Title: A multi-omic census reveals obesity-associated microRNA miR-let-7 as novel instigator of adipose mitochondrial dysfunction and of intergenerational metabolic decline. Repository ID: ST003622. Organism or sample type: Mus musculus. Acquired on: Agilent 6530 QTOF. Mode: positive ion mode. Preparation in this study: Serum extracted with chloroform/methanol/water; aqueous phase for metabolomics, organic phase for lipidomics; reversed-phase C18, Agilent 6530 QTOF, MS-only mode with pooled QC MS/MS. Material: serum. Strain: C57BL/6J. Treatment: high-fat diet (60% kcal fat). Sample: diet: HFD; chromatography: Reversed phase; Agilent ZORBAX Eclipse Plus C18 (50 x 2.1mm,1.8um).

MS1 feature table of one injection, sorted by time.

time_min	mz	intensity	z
1.53	161.002	9.8e2	-
1.53	129.057	6.7e2	-
1.53	231.979	8.4e2	-
1.53	219.026	7.7e2	-
1.54	315.128	1.6e3	-
1.54	144.063	1.6e3	-
1.54	213.124	1.2e3	-
1.54	194.120	8.2e2	-
1.54	156.065	1.7e3	-
1.54	224.128	1.4e3	-
1.54	130.525	1.1e3	-
1.54	98.986	1.0e3	-
1.54	167.016	9.0e2	-
1.54	419.316	7.2e2	-
1.55	206.045	1.9e3	-
1.55	344.132	9.2e2	-
1.55	154.971	8.5e2	-
1.55	233.980	7.5e2	-
1.55	280.999	7.5e2	-
1.55	128.070	7.2e2	-
1.55	59.060	6.7e2	-
1.56	174.032	1.9e3	-
1.56	126.019	1.5e3	-
1.56	174.955	1.3e3	-
1.56	142.948	1.2e3	-
1.56	179.989	8.7e2	-
1.56	172.957	3.2e3	-
1.56	263.074	1.2e3	-
1.57	388.110	3.5e3	-
1.57	265.024	1.0e3	-
1.57	155.047	9.7e2	-
1.57	775.209	1.3e3	-
1.57	113.963	9.1e2	-
1.57	185.040	7.4e2	-
1.58	136.049	2.6e3	-
1.58	150.980	7.1e2	-
1.58	208.154	4.1e3	-
1.58	331.165	2.2e3	2
1.58	243.084	2.1e3	1
1.58	402.126	1.1e3	-
1.58	285.105	9.0e2	-
1.59	331.168	2.3e3	2
1.59	283.029	1.5e3	-
1.59	334.972	1.2e3	-
1.59	329.030	1.0e3	-
1.59	661.322	9.2e2	-
1.59	325.017	2.2e3	-
1.59	133.051	1.7e3	-
1.59	511.128	1.5e3	-
1.59	306.152	1.5e3	-
1.59	533.110	1.3e3	-
1.59	289.043	1.2e3	-
1.59	359.065	1.1e3	-
1.59	387.008	1.1e3	-
1.59	563.120	6.9e2	-
1.60	180.101	1.6e3	-
1.60	345.003	1.5e3	-
1.60	198.107	1.3e3	-
1.60	175.121	1.2e3	-
1.60	188.037	1.1e3	-
1.60	449.087	8.9e2	-
1.60	280.996	7.9e2	-
1.60	105.055	2.6e3	-
1.60	103.039	1.4e3	-
1.60	116.103	9.0e2	-
1.60	959.973	8.0e2	-
1.61	172.060	9.4e2	-
1.61	154.971	8.7e2	-
1.62	366.116	1.5e3	-
1.62	85.029	9.3e2	-
1.62	314.133	1.9e3	-
1.62	326.126	1.3e3	-
1.62	230.160	9.7e2	-
1.62	260.075	7.7e2	-
1.63	205.027	2.1e3	-
1.63	238.093	1.8e3	-
1.63	383.099	1.3e3	-
1.63	378.142	9.5e2	-
1.63	226.112	7.4e2	-
1.63	174.035	1.3e3	-
1.63	202.029	1.2e3	-
1.64	223.993	7.6e2	-
1.64	456.232	7.8e2	-
1.65	361.138	3.0e3	-
1.65	304.137	1.6e3	-
1.65	195.994	1.0e3	-
1.65	419.310	7.1e2	-
1.65	322.127	1.4e3	-
1.65	197.994	8.5e2	-
1.66	292.120	7.7e2	-
1.66	101.077	6.8e2	-
1.67	226.046	3.1e3	-
1.67	192.124	1.9e3	-
1.67	377.111	1.1e3	-
1.67	245.161	1.0e3	-
1.67	362.141	8.9e2	-
1.67	280.999	7.4e2	-
1.67	233.113	2.6e3	-
1.67	266.033	1.3e3	-
1.67	959.964	9.5e2	-
1.68	278.125	3.9e3	1
1.68	77.039	3.4e3	-
1.68	132.078	3.3e3	-
1.68	453.052	3.2e3	1
1.68	95.049	3.0e3	1
1.68	598.147	2.9e3	-
1.68	417.075	2.2e3	1
1.68	282.008	2.1e3	1
1.68	363.156	2.1e3	1
1.68	175.120	1.8e3	-
1.68	385.137	1.3e3	-
1.68	620.126	1.0e3	-
1.68	178.122	9.7e2	-
1.68	567.189	8.2e2	-
1.68	220.037	3.9e3	-
1.68	582.175	2.8e3	-
1.68	282.005	2.2e3	-
1.68	568.187	2.1e3	1
1.68	271.978	2.1e3	-
1.68	112.051	2.0e3	-
1.68	749.260	1.8e3	1
1.68	266.036	1.7e3	-
1.68	159.023	1.2e3	-
1.68	163.061	7.9e2	-
1.68	105.047	7.0e2	-
1.69	280.093	4.2e3	-
1.69	258.109	1.9e3	-
1.69	169.057	1.0e3	-
1.69	270.055	8.8e2	-
1.69	142.957	8.2e2	-
1.69	273.976	7.3e2	-
1.69	296.065	1.2e3	-
1.69	156.071	1.2e3	-
1.69	202.026	7.1e2	-
1.70	167.013	1.2e3	-
1.70	102.013	2.8e3	-
1.71	81.521	2.5e3	-
1.71	353.134	2.0e3	-
1.71	179.990	1.5e3	-
1.71	224.128	1.3e3	-
1.71	365.168	7.9e2	-
1.72	130.007	2.5e3	-
1.72	348.160	1.0e3	-
1.72	230.156	9.4e2	-
1.72	142.953	7.7e2	-
1.72	186.076	1.1e3	-
1.72	122.963	8.5e2	-
1.73	153.041	1.0e3	-
1.73	208.062	1.0e3	-
1.73	116.977	9.6e2	-
1.73	205.126	9.4e2	-
1.73	161.002	6.7e2	-
1.73	265.022	1.0e3	-
1.73	173.078	9.2e2	-
1.74	228.084	2.3e3	-
1.74	208.065	8.2e2	-
1.74	81.938	7.3e2	-
1.74	158.963	2.4e3	1
1.74	97.969	1.9e3	-
1.74	110.013	1.1e3	-
1.74	146.069	7.0e2	-
1.75	194.117	2.4e3	-
1.75	135.003	2.0e3	-
1.75	144.062	1.6e3	-
1.75	221.093	1.5e3	-
1.75	130.526	1.2e3	-
1.75	280.998	7.6e2	-
1.75	371.605	7.3e2	-
1.75	316.116	1.3e3	-
1.75	178.122	1.1e3	-
1.75	167.014	9.8e2	-
1.75	154.969	8.5e2	-
1.76	89.507	2.8e3	-
1.76	110.010	1.3e3	-
1.76	159.023	1.2e3	-
1.76	84.961	1.1e3	-
1.76	223.988	9.0e2	-
1.76	188.091	1.8e3	-
1.76	263.074	1.2e3	-
1.77	188.093	1.6e3	-
1.77	198.080	9.2e2	-
1.78	233.020	1.0e3	-
1.79	203.053	4.0e3	-
1.79	176.067	2.2e3	-
1.79	419.174	1.2e3	-
1.79	221.997	8.6e2	-
1.79	435.140	2.4e3	-
1.79	427.162	1.7e3	-
1.79	69.071	1.6e3	-
1.79	405.181	1.2e3	-
1.79	87.175	1.0e3	-
1.79	397.055	9.3e2	-
1.79	243.980	9.0e2	-
1.79	447.204	8.5e2	-
1.79	115.072	8.5e2	-
1.79	272.097	7.8e2	-
1.80	141.016	3.6e3	-
1.80	392.112	2.3e3	-
1.80	119.035	1.9e3	-
1.80	414.092	1.6e3	-
